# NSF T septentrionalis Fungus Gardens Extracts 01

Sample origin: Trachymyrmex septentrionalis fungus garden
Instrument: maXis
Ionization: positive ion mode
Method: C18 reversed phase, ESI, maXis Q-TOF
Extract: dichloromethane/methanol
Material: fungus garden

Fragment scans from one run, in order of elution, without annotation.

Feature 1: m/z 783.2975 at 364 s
216.0751=100,
337.1039=67,
193.0852=24,
409.1612=20,
338.1062=9,
217.0781=8,
410.1670=6,
469.1882=5,
194.0878=4,
471.2020=2,
201.0514=2

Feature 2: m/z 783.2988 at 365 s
216.0755=100,
337.1042=68,
193.0849=35,
409.1632=31,
217.0791=11,
338.1083=10,
194.0899=8,
410.1642=8,
469.1831=6,
471.1983=6,
201.0523=4,
339.1157=2

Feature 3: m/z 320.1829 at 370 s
258.0675=100,
274.0629=77,
273.0526=39,
263.0679=36,
278.0945=28,
279.0904=23,
246.0746=22,
220.1051=20,
303.1216=18,
207.0815=17,
258.1172=15,
213.1573=15,
202.0746=13,
229.0695=13,
256.2148=13,
275.0648=12,
243.0843=12,
260.0665=12

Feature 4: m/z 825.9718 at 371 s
825.9632=100,
209.1147=37,
441.1816=21,
194.0955=19,
690.0197=17,
337.2722=16,
323.0918=16,
418.7106=15,
485.1111=15,
822.0410=15,
565.0916=15,
541.2680=14,
650.1569=13,
337.2203=13,
424.1994=12,
287.0575=12,
658.3730=12,
791.3586=12

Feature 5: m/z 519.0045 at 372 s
337.2739=100,
517.3166=11,
442.4906=9,
517.3560=9,
350.2647=8,
409.1735=8,
263.2361=8,
498.4929=7,
201.1371=7,
334.1053=7,
456.2122=7,
394.2931=7,
353.1823=7,
229.1245=6,
333.2111=6,
275.1950=6,
335.1657=6,
393.2781=6

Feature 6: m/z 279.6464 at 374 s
258.0392=100,
184.0773=89,
240.0977=77,
204.1181=75,
162.9478=59,
193.0138=59,
257.1097=57,
226.0133=52,
261.1174=45,
251.0965=40,
186.8543=40,
181.0266=39,
278.0892=39,
236.1404=37,
200.1994=35,
241.1050=32,
277.1416=31,
247.1521=30

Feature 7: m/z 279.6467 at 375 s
240.0979=100,
228.9794=27,
192.9570=22,
181.0235=19,
244.0265=10,
185.0742=8,
184.0697=8,
239.0989=8,
233.0797=7,
242.0742=7,
260.1741=7,
214.0545=6,
226.0141=5,
210.0798=4,
277.0404=4,
240.2754=3,
256.9182=3

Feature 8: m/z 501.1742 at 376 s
216.0761=100,
193.0849=32,
249.0720=28,
215.0784=18,
217.0810=16,
499.2858=15,
259.0949=14,
358.0754=13,
230.1034=13,
306.0741=13,
240.1055=12,
205.0826=12,
182.0932=12,
458.2278=12,
499.3837=12,
460.1046=11,
250.9470=11,
286.1838=10

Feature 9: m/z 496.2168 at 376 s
199.0596=100,
225.0756=99,
199.0838=31,
221.1192=29,
200.0658=23,
193.0479=21,
211.0700=21,
219.1205=20,
201.0672=17,
243.0865=17,
193.0811=16,
183.0656=15,
239.1316=15,
479.3054=14,
335.1093=14,
221.1516=12,
215.1364=12,
212.0677=12

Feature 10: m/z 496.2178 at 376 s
199.0598=100,
225.0757=72,
193.0475=34,
193.0874=25,
185.0427=24,
353.1570=18,
238.8886=16,
256.0439=16,
369.1410=15,
331.2180=15,
379.1892=15,
347.0858=15,
200.0621=14,
212.0702=14,
201.1311=14,
208.0677=14,
258.0880=14,
493.3334=14

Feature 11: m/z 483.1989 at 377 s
209.1162=100,
467.3209=16,
194.1911=15,
391.2265=15,
233.1501=13,
173.1311=12,
388.8266=12,
275.1238=12,
321.0445=11,
304.9946=11,
179.0694=11,
194.1109=11,
370.2383=11,
463.2983=11,
362.1627=10,
384.3425=10,
418.8021=10,
371.8280=10

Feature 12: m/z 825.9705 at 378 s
825.9756=100,
516.1930=15,
296.2530=14,
277.1794=14,
501.1732=13,
316.0905=12,
321.1457=12,
187.1190=12,
522.2506=12,
209.1214=12,
341.2059=12,
177.0530=11,
583.9479=11,
629.7625=11,
619.2732=11,
221.0816=11,
447.3036=11,
355.1716=11
